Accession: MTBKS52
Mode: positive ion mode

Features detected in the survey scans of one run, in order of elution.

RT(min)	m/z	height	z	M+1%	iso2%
10.02	241.889	2.2e1	-	-	-
10.02	112.521	1.5e1	-	-	-
10.02	183.092	1.1e1	-	-	-
10.02	416.225	8.1e0	-	-	-
10.03	139.990	2.7e1	-	-	-
10.05	140.997	1.3e1	-	-	-
10.05	125.963	4.1e0	-	-	-
10.05	119.093	2.0e0	-	-	-
10.05	100.511	2.8e1	-	-	-
10.05	144.983	8.1e0	-	-	-
10.05	199.995	5.1e0	-	-	-
10.05	127.977	4.1e0	-	-	-
10.06	115.969	2.4e1	-	-	-
10.06	126.965	1.0e1	-	-	-
10.06	102.011	5.8e0	-	-	-
10.06	101.005	3.0e0	-	-	-
10.09	184.987	2.5e1	-	-	-
10.10	139.993	2.7e1	-	-	-
10.10	346.307	2.0e1	-	-	-
10.10	474.326	3.0e0	-	-	-
10.10	117.959	8.1e0	-	-	-
10.11	360.320	1.2e1	-	-	-
10.11	147.934	2.0e0	-	-	-
10.12	143.961	1.7e1	-	-	-
10.12	446.269	1.0e1	-	-	-
10.12	138.979	3.0e0	-	-	-
10.13	199.990	1.0e1	-	-	-
10.13	146.987	5.1e0	-	-	-
10.14	112.520	1.3e1	-	-	-
10.14	153.988	1.1e1	-	-	-
10.15	297.256	5.1e0	-	-	-
10.16	130.011	8.1e0	-	-	-
10.16	123.123	5.1e0	-	-	-
10.16	171.148	4.1e0	-	-	-
10.16	111.986	2.3e1	-	-	-
10.16	140.996	1.2e1	-	-	-
10.16	113.016	1.2e1	-	-	-
10.16	677.382	9.1e0	-	-	-
10.17	101.014	6.1e0	-	-	-
10.18	367.164	1.7e1	-	-	-
